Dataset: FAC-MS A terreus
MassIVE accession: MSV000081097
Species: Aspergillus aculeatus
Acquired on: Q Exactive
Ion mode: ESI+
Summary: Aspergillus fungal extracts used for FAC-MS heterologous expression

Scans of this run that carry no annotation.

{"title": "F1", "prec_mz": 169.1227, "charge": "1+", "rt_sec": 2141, "mz": [169.1225, 152.1152, 151.1119, 151.0756, 133.1014, 128.9510, 123.1172, 123.0808, 113.0601, 111.0809, 109.1016, 109.0653, 108.0893, 107.0860, 105.0704, 99.0446, 95.0861, 93.0705, 83.0499, 81.0706, 69.0707, 67.0550], "height": [100, 5, 54, 4, 18, 28, 34, 11, 8, 6, 38, 13, 4, 48, 4, 58, 12, 22, 9, 15, 4, 6]}

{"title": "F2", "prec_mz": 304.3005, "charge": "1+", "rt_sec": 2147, "mz": [304.3004, 245.0814, 213.2411, 212.2377, 194.0535, 193.0503, 149.1329, 111.1174, 92.0583, 91.0549, 69.0707, 58.0661], "height": [100, 4, 2, 22, 1, 1, 1, 5, 1, 21, 3, 4]}

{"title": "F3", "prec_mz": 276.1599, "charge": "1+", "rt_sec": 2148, "mz": [276.1600, 258.1494, 231.1385, 213.1281, 177.1278, 159.1172, 157.0499, 149.1328, 135.1172, 127.0223, 126.0190], "height": [19, 3, 8, 2, 7, 4, 13, 4, 10, 3, 100]}

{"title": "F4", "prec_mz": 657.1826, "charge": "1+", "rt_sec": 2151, "mz": [597.1612, 580.1562, 579.1506, 561.1393, 547.1255, 537.1398, 533.1454, 520.1346, 519.1299, 501.1194, 456.1009, 455.0981, 395.0782, 377.0659, 201.1280, 193.0500, 183.0657, 169.0499, 151.0392, 141.0550, 123.0445, 69.0344], "height": [40, 20, 71, 41, 18, 18, 24, 16, 42, 39, 19, 100, 21, 32, 16, 73, 71, 49, 26, 19, 22, 27]}

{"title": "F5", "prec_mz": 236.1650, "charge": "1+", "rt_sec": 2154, "mz": [236.1647, 219.1384, 218.1544, 201.1278, 183.1173, 178.1311, 177.1278, 174.1362, 173.1329, 160.1205, 159.1172, 149.1328, 136.1205, 135.1172, 107.0861, 102.0556, 93.0706, 86.0244, 85.0292, 81.0707, 79.0551], "height": [4, 11, 14, 10, 3, 4, 48, 4, 52, 3, 43, 20, 7, 100, 6, 3, 6, 13, 7, 3, 3]}

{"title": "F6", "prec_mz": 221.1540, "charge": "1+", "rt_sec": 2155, "mz": [204.1468, 203.1435, 185.1328, 176.1517, 176.1154, 175.1483, 175.1122, 174.1044, 162.0997, 161.1328, 161.0964, 157.1015, 147.1171, 147.0807, 143.0858, 133.1015, 133.0652, 119.0860, 119.0496, 107.0861, 105.0705, 83.0499], "height": [13, 100, 15, 5, 9, 48, 90, 30, 4, 4, 38, 18, 6, 12, 5, 22, 6, 16, 5, 7, 10, 4]}

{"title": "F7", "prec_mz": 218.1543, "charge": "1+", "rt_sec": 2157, "mz": [218.1542, 201.1276, 183.1172, 174.1360, 173.1327, 173.0965, 172.0885, 171.1171, 160.1204, 159.1170, 159.0806, 158.1094, 157.1015, 145.1014, 131.0858, 119.0859, 111.1173, 69.0707], "height": [7, 30, 4, 3, 100, 12, 5, 2, 2, 23, 2, 3, 3, 10, 24, 46, 7, 8]}

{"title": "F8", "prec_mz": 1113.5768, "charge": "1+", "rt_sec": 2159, "mz": [458.4049, 457.4013, 399.3311, 398.3275, 380.3165, 158.0815, 116.0711], "height": [16, 100, 3, 22, 8, 8, 13]}

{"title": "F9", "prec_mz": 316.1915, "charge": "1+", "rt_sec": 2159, "mz": [316.1914, 276.1601, 231.1387, 202.1313, 201.1279, 183.1175, 174.1363, 174.0999, 173.1330, 173.0967, 172.0887, 159.0810, 149.1330, 145.1016, 135.1172, 131.0860, 126.0191, 120.0894, 119.0861, 116.0712, 114.0555, 70.0661], "height": [4, 8, 3, 9, 80, 4, 11, 2, 100, 19, 5, 3, 3, 6, 6, 19, 2, 4, 58, 4, 3, 3]}

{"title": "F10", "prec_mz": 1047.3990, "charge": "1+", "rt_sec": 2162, "mz": [597.1624, 579.1509, 561.1396, 392.2266, 391.2235, 374.2161, 373.2126, 355.2014, 316.1911, 272.1497, 260.0963, 259.0930, 241.0823, 224.0755, 223.0717, 209.0924, 195.0769, 179.0821, 166.0502, 151.0870, 135.1171, 76.0402], "height": [5, 4, 6, 5, 50, 3, 32, 3, 22, 3, 4, 86, 61, 5, 100, 5, 23, 3, 5, 13, 3, 3]}

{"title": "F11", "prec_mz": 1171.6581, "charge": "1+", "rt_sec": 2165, "mz": [392.2268, 391.2233, 374.2160, 373.2125, 355.2015, 317.1942, 316.1911, 298.1810, 260.0967, 259.0929, 242.0858, 241.0822, 224.0752, 223.0717, 215.1031, 209.0924, 195.0768, 184.0608, 179.0819, 166.0501, 151.0869, 135.1173], "height": [14, 100, 6, 46, 2, 2, 31, 3, 5, 93, 3, 48, 3, 82, 2, 3, 16, 2, 2, 4, 9, 3]}

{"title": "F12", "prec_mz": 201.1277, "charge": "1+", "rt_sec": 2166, "mz": [201.1277, 186.1043, 183.1172, 174.1360, 174.0997, 173.1328, 173.0965, 172.0885, 171.1170, 168.0936, 159.0807, 158.1093, 155.0857, 145.1014, 144.0936, 143.0858, 132.0892, 131.0858, 128.1437, 120.0893, 119.0860, 105.0704], "height": [56, 4, 7, 9, 3, 100, 43, 23, 3, 5, 5, 11, 3, 33, 3, 3, 4, 56, 3, 6, 98, 3]}

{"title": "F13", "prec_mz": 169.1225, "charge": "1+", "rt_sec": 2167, "mz": [169.1225, 152.1152, 151.1120, 151.0756, 133.1014, 128.9510, 123.1172, 123.0808, 113.0602, 111.0809, 109.1017, 109.0653, 108.0894, 107.0860, 105.0704, 99.0446, 95.0862, 93.0705, 83.0499, 81.0706, 69.0707, 67.0551], "height": [100, 5, 58, 4, 20, 23, 36, 13, 7, 8, 42, 16, 4, 52, 5, 69, 12, 26, 6, 16, 5, 5]}

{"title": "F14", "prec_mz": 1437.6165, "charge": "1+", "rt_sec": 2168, "mz": [657.1824, 639.1729, 597.1618, 579.1496, 561.1398, 392.2270, 391.2235, 374.2155, 373.2125, 355.2011, 317.1941, 316.1913, 260.0965, 259.0930, 241.0824, 224.0755, 223.0719, 209.0928, 197.0927, 195.0770, 166.0502, 151.0869], "height": [3, 5, 5, 5, 6, 16, 94, 6, 46, 3, 5, 28, 8, 100, 54, 4, 80, 4, 3, 22, 3, 11]}

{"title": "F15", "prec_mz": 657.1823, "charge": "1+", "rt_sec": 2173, "mz": [597.1603, 580.1542, 579.1506, 561.1400, 547.1239, 519.1294, 502.1219, 501.1191, 487.1038, 473.1117, 456.1012, 455.0981, 395.0764, 377.0663, 193.0499, 183.0655, 169.0498, 155.0705, 151.0392, 141.0549, 123.0444, 69.0344], "height": [36, 15, 59, 54, 21, 53, 16, 49, 15, 14, 25, 100, 17, 40, 79, 72, 47, 14, 26, 19, 28, 19]}

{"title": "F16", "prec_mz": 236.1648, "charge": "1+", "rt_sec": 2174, "mz": [236.1643, 219.1384, 218.1543, 201.1277, 183.1172, 178.1310, 177.1277, 174.1362, 173.1328, 160.1205, 159.1171, 149.1328, 136.1204, 135.1171, 119.0860, 107.0861, 102.0556, 93.0705, 86.0244, 85.0291, 81.0706, 79.0550], "height": [4, 11, 13, 10, 3, 4, 47, 6, 53, 4, 42, 20, 9, 100, 2, 6, 3, 6, 17, 8, 3, 4]}

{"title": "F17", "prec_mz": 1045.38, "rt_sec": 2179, "mz": [577.1356, 456.2968, 392.2260, 391.2235, 374.2162, 373.2125, 355.2018, 316.1913, 260.0960, 259.0930, 242.0859, 241.0823, 224.0758, 223.0718, 209.0925, 201.1278, 195.0768, 166.0503, 151.0868, 135.1171, 76.0401], "height": [3, 4, 7, 48, 6, 28, 4, 21, 8, 86, 5, 63, 8, 100, 4, 2, 22, 4, 11, 4, 4]}

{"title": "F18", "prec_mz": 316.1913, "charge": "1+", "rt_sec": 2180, "mz": [316.1907, 298.1806, 202.1310, 201.1277, 184.0608, 183.1172, 174.1361, 173.1328, 173.0965, 172.0886, 166.0501, 145.1014, 138.0552, 136.1205, 135.1171, 131.0858, 124.0761, 120.0893, 119.0860, 116.0711, 110.0605, 70.0660], "height": [6, 7, 10, 84, 12, 4, 11, 100, 19, 5, 3, 8, 4, 3, 42, 19, 4, 4, 59, 5, 4, 3]}

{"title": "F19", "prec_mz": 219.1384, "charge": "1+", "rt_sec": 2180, "mz": [202.1310, 201.1277, 183.1171, 174.1360, 173.1326, 173.0968, 172.0885, 171.1171, 168.0936, 159.0807, 158.1093, 145.1014, 132.0891, 131.0858, 120.0892, 119.0859], "height": [3, 30, 5, 9, 100, 19, 10, 2, 2, 3, 7, 18, 3, 43, 5, 85]}

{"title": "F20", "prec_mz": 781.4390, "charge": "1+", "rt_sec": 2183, "mz": [392.2270, 391.2232, 374.2155, 373.2123, 355.2008, 317.1947, 316.1910, 298.1803, 260.0962, 259.0928, 241.0822, 224.0751, 223.0716, 209.0924, 197.0922, 195.0768, 179.0818, 166.0501, 151.0868, 135.1170, 76.0401, 72.0816], "height": [5, 47, 4, 30, 2, 2, 25, 2, 5, 95, 50, 4, 100, 4, 2, 13, 2, 4, 7, 3, 5, 5]}

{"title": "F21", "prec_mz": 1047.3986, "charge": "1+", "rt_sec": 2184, "mz": [597.1600, 579.1511, 561.1404, 455.0984, 392.2267, 391.2231, 374.2159, 373.2124, 355.2016, 316.1909, 260.0963, 259.0927, 241.0821, 224.0750, 223.0716, 209.0924, 197.0925, 195.0767, 166.0502, 151.0868, 135.1170, 76.0401], "height": [4, 9, 5, 5, 7, 48, 4, 29, 3, 23, 4, 76, 54, 4, 100, 5, 4, 22, 4, 12, 3, 3]}

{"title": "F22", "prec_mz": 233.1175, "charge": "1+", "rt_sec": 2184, "mz": [233.1176, 217.1226, 215.1434, 215.1069, 202.1310, 201.1276, 191.1069, 189.1277, 187.1121, 174.0991, 173.1328, 173.0964, 172.0885, 159.1170, 159.0807, 157.1014, 145.1013, 131.0858, 119.0859, 111.1173, 105.0704, 95.0861], "height": [14, 19, 10, 7, 13, 100, 13, 6, 24, 10, 14, 94, 21, 11, 15, 9, 11, 7, 5, 5, 6, 5]}

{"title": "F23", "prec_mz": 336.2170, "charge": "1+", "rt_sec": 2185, "mz": [318.2066, 301.1804, 300.1964, 273.1854, 258.1937, 257.1904, 177.1277, 159.1171, 150.1361, 149.1328, 147.1171, 142.0865, 136.1204, 135.1171, 126.0190, 125.0601, 111.0810, 107.0861, 97.0654, 93.0706, 86.0244, 81.0706], "height": [2, 4, 2, 4, 2, 15, 14, 4, 10, 100, 7, 8, 3, 24, 4, 5, 5, 3, 2, 3, 6, 4]}

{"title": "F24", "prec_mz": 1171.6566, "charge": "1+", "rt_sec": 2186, "mz": [392.2263, 391.2231, 374.2156, 373.2122, 355.2014, 317.1947, 316.1909, 298.1808, 260.0964, 259.0928, 241.0821, 224.0752, 223.0716, 209.0924, 197.0926, 195.0768, 184.0606, 166.0502, 151.0868, 149.1326, 135.1172], "height": [13, 100, 5, 43, 2, 3, 29, 2, 5, 91, 47, 4, 80, 3, 2, 15, 2, 3, 9, 2, 2]}

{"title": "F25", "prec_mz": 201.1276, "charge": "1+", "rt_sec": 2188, "mz": [201.1277, 186.1041, 183.1171, 174.1361, 174.0996, 173.1328, 173.0965, 172.0885, 171.1169, 168.0936, 159.0805, 158.1092, 155.0857, 145.1014, 144.0934, 143.0858, 132.0891, 131.0858, 128.1438, 120.0892, 119.0859, 105.0705], "height": [66, 4, 8, 9, 5, 100, 57, 30, 3, 5, 5, 13, 4, 36, 3, 3, 4, 59, 5, 6, 97, 3]}

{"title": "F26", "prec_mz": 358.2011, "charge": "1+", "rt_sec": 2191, "mz": [358.1988, 340.1882, 202.1310, 201.1277, 183.1171, 183.0769, 174.1361, 174.0998, 173.1328, 173.0965, 172.0885, 159.0808, 149.1328, 145.1014, 140.0708, 131.0858, 120.0892, 119.0860, 115.0394, 112.0762, 91.0549, 70.0660], "height": [13, 5, 9, 72, 4, 3, 12, 3, 100, 23, 7, 3, 4, 8, 3, 24, 4, 64, 2, 8, 4, 6]}

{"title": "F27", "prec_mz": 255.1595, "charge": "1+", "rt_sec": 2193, "mz": [255.1594, 203.1798, 196.1416, 195.1383, 193.1590, 191.1433, 167.1434, 163.0756, 151.1484, 149.1328, 139.0756, 137.0963, 135.1171, 121.1016, 119.0860, 109.1017, 107.0861, 95.0862, 83.0863, 81.0706, 69.0707, 59.0501], "height": [4, 4, 11, 100, 4, 5, 7, 12, 11, 11, 12, 7, 8, 4, 4, 16, 4, 8, 4, 5, 10, 4]}

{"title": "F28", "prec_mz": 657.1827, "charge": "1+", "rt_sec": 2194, "mz": [597.1612, 580.1531, 579.1503, 565.1342, 562.1418, 561.1403, 547.1238, 533.1448, 519.1298, 501.1193, 456.1010, 455.0979, 395.0775, 377.0661, 193.0499, 183.0656, 169.0498, 155.0703, 151.0393, 141.0548, 123.0446, 69.0343], "height": [12, 16, 66, 13, 12, 39, 20, 22, 36, 30, 19, 100, 14, 24, 58, 51, 34, 11, 17, 11, 17, 13]}

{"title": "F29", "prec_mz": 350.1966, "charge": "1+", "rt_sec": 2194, "mz": [276.1597, 246.1491, 229.1226, 228.1386, 201.1276, 185.1327, 183.1171, 177.1277, 175.1119, 159.1170, 149.1327, 147.1169, 138.0552, 136.1203, 135.1170, 133.1015, 126.0189, 107.0860, 93.0705, 79.0550, 74.0972, 59.0500], "height": [22, 11, 26, 6, 31, 6, 8, 9, 8, 5, 24, 6, 5, 8, 100, 6, 17, 8, 9, 5, 6, 6]}

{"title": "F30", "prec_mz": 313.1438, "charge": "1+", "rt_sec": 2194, "mz": [201.1278, 173.1329, 173.0965, 150.0270, 149.0237, 131.0859, 119.0860, 92.0583, 91.0549], "height": [9, 14, 3, 3, 44, 3, 8, 6, 100]}

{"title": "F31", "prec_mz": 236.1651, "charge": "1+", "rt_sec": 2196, "mz": [236.1641, 219.1383, 218.1542, 201.1276, 183.1171, 178.1309, 177.1276, 174.1360, 173.1328, 160.1203, 159.1171, 149.1327, 145.1013, 136.1204, 135.1171, 107.0860, 102.0555, 93.0705, 86.0244, 85.0291, 81.0706, 79.0550], "height": [5, 12, 14, 11, 3, 5, 48, 6, 53, 5, 44, 21, 3, 9, 100, 6, 3, 6, 22, 7, 3, 4]}

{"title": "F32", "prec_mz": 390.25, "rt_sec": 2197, "mz": [373.2128, 355.2015, 316.1911, 298.1807, 259.0930, 241.0823, 223.0717, 209.0925, 203.1435, 201.1279, 197.0926, 195.0769, 179.0818, 173.1328, 166.0502, 151.0869, 149.1328, 135.1171, 76.0402, 72.0816], "height": [9, 2, 9, 2, 42, 43, 100, 4, 4, 4, 3, 22, 3, 3, 6, 13, 3, 4, 5, 6]}

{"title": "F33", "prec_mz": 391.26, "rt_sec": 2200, "mz": [373.2125, 316.1910, 260.0965, 259.0928, 242.0859, 241.0822, 224.0751, 223.0716, 209.0924, 203.1434, 197.0923, 195.0767, 179.0818, 166.0501, 151.0868, 149.1328, 149.0236, 144.0658, 135.1171, 98.0607, 76.0401, 72.0816], "height": [8, 9, 4, 41, 4, 43, 9, 100, 4, 5, 2, 23, 3, 7, 14, 2, 3, 3, 5, 2, 4, 5]}

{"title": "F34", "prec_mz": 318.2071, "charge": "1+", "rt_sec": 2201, "mz": [318.2065, 257.1904, 203.1434, 202.1307, 201.1277, 186.0764, 177.1277, 175.1121, 174.1361, 173.1329, 150.1361, 149.1328, 147.1171, 142.0865, 135.1171, 120.0893, 119.0860, 116.0711, 107.0861, 93.0706, 81.0706, 70.0660], "height": [5, 5, 9, 9, 5, 7, 4, 6, 10, 7, 10, 100, 4, 6, 11, 5, 8, 47, 5, 4, 6, 10]}

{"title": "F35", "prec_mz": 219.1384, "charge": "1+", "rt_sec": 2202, "mz": [219.1384, 202.1311, 201.1277, 183.1172, 174.1360, 173.1328, 173.0966, 172.0886, 171.1170, 168.0937, 159.1173, 159.0808, 158.1093, 145.1014, 132.0892, 131.0858, 120.0893, 119.0860], "height": [4, 3, 32, 5, 9, 100, 19, 10, 2, 2, 5, 4, 6, 17, 2, 41, 5, 82]}

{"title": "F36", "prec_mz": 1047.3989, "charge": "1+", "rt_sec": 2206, "mz": [589.1350, 579.1507, 561.1404, 455.0996, 392.2263, 391.2235, 373.2125, 317.1938, 316.1909, 260.0961, 259.0929, 241.0823, 224.0755, 223.0717, 209.0926, 195.0767, 173.1329, 166.0502, 151.0868, 149.1327, 135.1171, 76.0401], "height": [4, 11, 9, 4, 8, 50, 39, 4, 25, 5, 93, 65, 9, 100, 5, 23, 4, 4, 15, 4, 5, 4]}

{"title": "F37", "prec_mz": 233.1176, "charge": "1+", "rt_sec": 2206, "mz": [233.1176, 217.1225, 215.1434, 215.1070, 205.1225, 202.1310, 201.1276, 191.1069, 187.1120, 174.0989, 173.1327, 173.0964, 172.0885, 171.1381, 159.1171, 159.0807, 157.1014, 145.1014, 131.0858, 107.0860, 105.0704, 95.0861], "height": [11, 5, 5, 6, 4, 12, 100, 11, 15, 7, 12, 90, 21, 4, 7, 10, 4, 8, 7, 4, 5, 5]}

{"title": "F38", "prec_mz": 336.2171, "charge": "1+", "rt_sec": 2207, "mz": [301.1801, 273.1850, 257.1902, 177.1276, 170.0814, 159.1170, 150.1360, 149.1327, 147.1170, 142.0864, 135.1170, 125.0600, 111.0809, 107.0860, 97.0654, 93.0705, 86.0243, 81.0706], "height": [4, 3, 15, 13, 2, 3, 8, 100, 6, 6, 18, 4, 5, 3, 2, 3, 5, 4]}

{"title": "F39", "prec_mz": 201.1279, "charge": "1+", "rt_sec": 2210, "mz": [201.1277, 186.1042, 183.1172, 174.1361, 174.0998, 173.1328, 173.0966, 172.0886, 171.1172, 168.0937, 159.0809, 158.1093, 155.0859, 146.1047, 145.1014, 144.0937, 132.0892, 131.0859, 128.1438, 120.0892, 119.0860, 105.0704], "height": [81, 5, 7, 10, 5, 100, 67, 32, 4, 5, 4, 14, 4, 3, 35, 3, 4, 61, 19, 6, 97, 4]}

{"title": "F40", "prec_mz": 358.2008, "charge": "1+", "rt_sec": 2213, "mz": [358.1989, 340.1886, 202.1310, 201.1277, 183.1175, 174.1361, 173.1328, 173.0965, 172.0886, 164.0683, 149.1328, 149.0235, 145.1015, 135.1172, 131.0858, 120.0893, 119.0859, 115.0394, 112.0761, 93.0706, 91.0549, 70.0659], "height": [37, 16, 8, 66, 3, 11, 100, 25, 7, 5, 19, 6, 7, 3, 23, 5, 66, 5, 8, 3, 9, 6]}

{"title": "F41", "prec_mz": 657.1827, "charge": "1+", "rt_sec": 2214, "mz": [580.1545, 579.1505, 562.1426, 561.1398, 547.1230, 533.1441, 529.1130, 519.1296, 501.1197, 456.1016, 455.0977, 395.0769, 377.0660, 194.0531, 193.0499, 183.0656, 179.0342, 169.0498, 155.0707, 151.0393, 141.0548, 123.0444], "height": [24, 82, 20, 55, 19, 32, 21, 26, 35, 27, 100, 16, 37, 16, 89, 94, 16, 50, 15, 33, 19, 29]}

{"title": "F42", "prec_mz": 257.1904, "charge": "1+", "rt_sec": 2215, "mz": [257.1903, 202.1355, 195.0734, 175.1120, 163.0756, 161.1327, 153.1277, 149.1327, 147.1170, 135.1171, 135.0807, 133.1015, 123.0809, 121.1015, 119.0859, 109.1017, 109.0653, 107.0860, 105.0705, 105.0340, 95.0862, 81.0706], "height": [100, 39, 5, 5, 9, 7, 5, 5, 14, 7, 13, 6, 8, 5, 5, 8, 14, 5, 8, 5, 9, 9]}

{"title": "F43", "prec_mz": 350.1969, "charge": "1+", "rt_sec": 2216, "mz": [276.1598, 246.1491, 231.1381, 229.1227, 201.1277, 200.0557, 177.1276, 175.1120, 150.1361, 149.1327, 147.1170, 140.0707, 138.0552, 135.1171, 133.1015, 126.0189, 116.0710, 107.0861, 93.0705, 81.0706, 74.0972, 59.0500], "height": [64, 10, 9, 17, 28, 8, 14, 15, 9, 88, 11, 13, 12, 100, 10, 50, 10, 13, 13, 12, 42, 9]}

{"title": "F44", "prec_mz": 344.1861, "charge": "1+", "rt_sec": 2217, "mz": [240.2325, 202.1310, 201.1277, 183.1172, 174.1361, 173.1328, 173.0965, 172.0885, 159.0807, 158.1094, 145.1014, 131.0858, 120.0893, 119.0859, 101.0239], "height": [2, 6, 62, 4, 9, 100, 22, 6, 3, 3, 8, 24, 4, 65, 2]}

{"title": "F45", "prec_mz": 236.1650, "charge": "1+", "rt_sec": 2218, "mz": [236.1641, 219.1383, 218.1543, 201.1277, 183.1171, 178.1310, 177.1277, 174.1361, 173.1328, 160.1204, 159.1171, 149.1328, 136.1204, 135.1171, 107.0861, 102.0555, 95.0862, 93.0705, 86.0244, 85.0291, 81.0706, 79.0550], "height": [7, 12, 14, 10, 3, 4, 48, 5, 51, 3, 44, 21, 7, 100, 7, 3, 3, 7, 28, 8, 4, 4]}

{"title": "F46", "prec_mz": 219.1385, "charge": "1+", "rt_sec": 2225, "mz": [219.1383, 202.1310, 201.1277, 183.1171, 174.1360, 173.1327, 173.0966, 172.0885, 171.1171, 159.1172, 159.0807, 158.1093, 145.1014, 141.0006, 132.0892, 131.0858, 120.0893, 119.0859, 105.0704, 95.0498], "height": [5, 4, 33, 4, 10, 100, 18, 9, 2, 6, 3, 6, 19, 3, 3, 39, 4, 78, 2, 5]}

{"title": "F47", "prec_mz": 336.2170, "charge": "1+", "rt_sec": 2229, "mz": [301.1805, 273.1853, 258.1938, 257.1904, 177.1277, 170.0815, 150.1360, 149.1328, 147.1171, 142.0865, 135.1171, 125.0601, 111.0810, 107.0861, 93.0705, 86.0244, 81.0706], "height": [2, 2, 2, 16, 12, 3, 9, 100, 6, 5, 11, 4, 5, 2, 3, 5, 4]}

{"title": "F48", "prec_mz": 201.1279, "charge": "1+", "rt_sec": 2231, "mz": [201.1276, 186.1043, 183.1170, 174.1360, 174.0996, 173.1327, 173.0964, 172.0884, 168.0936, 159.0807, 158.1092, 158.0729, 157.1013, 155.0858, 145.1013, 144.0936, 143.0856, 131.0858, 128.1436, 120.0893, 119.0859, 105.0704], "height": [81, 5, 8, 9, 5, 100, 64, 30, 5, 5, 13, 3, 3, 4, 39, 3, 5, 61, 29, 6, 100, 4]}

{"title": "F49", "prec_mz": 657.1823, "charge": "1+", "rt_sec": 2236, "mz": [589.1350, 580.1539, 579.1501, 562.1430, 561.1396, 547.1230, 533.1454, 519.1291, 501.1190, 456.1014, 455.0974, 377.0660, 201.1276, 194.0532, 193.0498, 183.0655, 173.1326, 169.0497, 151.0392, 141.0547, 135.0444, 123.0444], "height": [12, 13, 49, 18, 57, 12, 23, 20, 37, 14, 63, 26, 14, 15, 100, 78, 12, 58, 25, 18, 12, 23]}

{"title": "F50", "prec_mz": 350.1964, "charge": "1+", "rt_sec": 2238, "mz": [276.1600, 229.1228, 201.1278, 200.0557, 187.1121, 183.1172, 177.1278, 175.1121, 159.1171, 149.1328, 147.1171, 138.0553, 136.1205, 135.1171, 133.1015, 126.0190, 107.0861, 93.0706, 86.0608, 81.0707, 74.0973, 58.0661], "height": [21, 11, 19, 10, 10, 8, 11, 7, 9, 27, 9, 6, 8, 100, 5, 19, 8, 8, 5, 6, 12, 6]}

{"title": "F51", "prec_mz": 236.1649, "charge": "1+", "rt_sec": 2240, "mz": [236.1635, 219.1383, 219.0479, 218.1542, 201.1276, 178.1310, 177.1276, 174.1361, 173.1328, 160.1203, 159.1171, 149.1327, 145.1013, 136.1204, 135.1171, 107.0860, 95.0862, 93.0705, 86.0244, 85.0291, 81.0706, 79.0550], "height": [5, 11, 3, 14, 11, 5, 48, 7, 52, 5, 45, 19, 3, 8, 100, 7, 4, 7, 24, 8, 4, 5]}

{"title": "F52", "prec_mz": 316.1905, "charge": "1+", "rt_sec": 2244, "mz": [316.1909, 298.1802, 280.1696, 202.1309, 201.1276, 184.0606, 183.1171, 182.0814, 174.1360, 173.1327, 173.0964, 172.0885, 166.0501, 145.1013, 138.0550, 136.1204, 135.1170, 131.0858, 120.0892, 119.0859, 116.0710, 70.0659], "height": [7, 7, 5, 8, 80, 11, 4, 6, 10, 100, 18, 4, 4, 7, 3, 3, 40, 19, 4, 59, 4, 4]}

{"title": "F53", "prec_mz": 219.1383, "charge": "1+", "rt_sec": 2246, "mz": [219.1385, 202.1312, 201.1641, 201.1278, 183.1172, 177.9675, 174.1362, 173.1328, 173.0967, 172.0886, 159.1173, 159.0807, 158.1095, 145.1015, 141.0007, 132.0892, 131.0859, 120.0893, 119.0860, 105.0705, 95.0498, 81.0707], "height": [7, 4, 2, 33, 4, 2, 11, 100, 19, 8, 6, 3, 5, 17, 3, 2, 38, 4, 75, 3, 4, 2]}

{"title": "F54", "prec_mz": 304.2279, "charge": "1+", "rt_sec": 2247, "mz": [304.2274, 286.1806, 244.0686, 212.2375, 177.1277, 173.1328, 172.0607, 170.0814, 159.1171, 154.0865, 149.1327, 135.1170, 130.0866, 128.1073, 111.1173, 107.0860, 104.1075, 95.0862, 93.0705, 91.0549, 81.0706, 69.0707], "height": [100, 15, 8, 17, 20, 8, 25, 15, 14, 7, 64, 70, 7, 34, 77, 9, 8, 8, 8, 15, 14, 45]}

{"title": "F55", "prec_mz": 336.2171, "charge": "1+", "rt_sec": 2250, "mz": [318.2068, 301.1802, 273.1852, 258.1938, 257.1902, 177.1276, 170.0814, 159.1171, 150.1360, 149.1327, 147.1170, 142.0865, 135.1171, 125.0600, 111.0809, 107.0860, 97.0654, 93.0705, 86.0243, 81.0706], "height": [2, 3, 2, 3, 17, 12, 3, 2, 10, 100, 6, 6, 13, 4, 5, 3, 3, 3, 5, 4]}

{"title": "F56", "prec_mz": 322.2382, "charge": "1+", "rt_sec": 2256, "mz": [322.2377, 305.2309, 304.2275, 219.1383, 193.1591, 177.1277, 175.1485, 173.1329, 170.1178, 159.1171, 154.0865, 150.1361, 149.1328, 136.1205, 135.1171, 130.0866, 128.1073, 107.0861, 104.1076, 93.0706, 86.0972, 69.0707], "height": [11, 18, 100, 6, 4, 30, 9, 4, 4, 8, 6, 4, 36, 3, 42, 9, 22, 4, 32, 4, 10, 4]}

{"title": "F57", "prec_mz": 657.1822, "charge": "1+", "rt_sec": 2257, "mz": [607.1447, 597.1621, 579.1503, 562.1441, 561.1401, 519.1298, 515.1351, 502.1225, 501.1189, 487.1042, 483.1091, 455.0964, 389.1026, 378.0695, 377.0660, 193.0499, 183.0656, 179.0343, 169.0499, 151.0393, 141.0548, 123.0445], "height": [20, 24, 44, 22, 78, 74, 17, 33, 100, 24, 19, 40, 19, 17, 96, 84, 82, 17, 67, 25, 18, 21]}

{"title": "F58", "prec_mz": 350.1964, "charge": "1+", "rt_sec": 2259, "mz": [350.1964, 276.1598, 229.1227, 201.1277, 200.0557, 187.1121, 183.1171, 177.1277, 175.1120, 159.1171, 149.1327, 147.1170, 138.0551, 136.1204, 135.1171, 133.1015, 126.0189, 107.0861, 93.0705, 81.0706, 74.0972, 58.0660], "height": [6, 24, 12, 22, 24, 9, 7, 15, 10, 11, 30, 10, 7, 9, 100, 8, 29, 8, 9, 8, 18, 9]}

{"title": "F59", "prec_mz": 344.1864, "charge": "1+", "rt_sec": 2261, "mz": [202.1310, 201.1276, 183.1171, 174.1360, 173.1327, 173.0964, 172.0885, 159.0807, 158.1093, 149.1326, 145.1014, 131.0858, 120.0893, 119.0859, 101.0239, 98.9848, 95.0861], "height": [6, 62, 4, 9, 100, 21, 7, 2, 2, 2, 8, 24, 4, 62, 3, 2, 2]}

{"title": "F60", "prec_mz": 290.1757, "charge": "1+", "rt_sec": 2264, "mz": [290.1752, 258.1490, 249.1490, 240.1384, 231.1382, 230.1540, 213.1279, 154.0499, 150.1359, 149.1327, 141.0375, 140.0343, 135.1170, 121.1014, 119.0859, 114.0554, 109.1017, 107.0860, 95.0861, 93.0705, 81.0706, 59.0500], "height": [31, 13, 2, 2, 7, 6, 2, 2, 3, 36, 3, 100, 13, 3, 3, 2, 2, 3, 4, 3, 4, 2]}
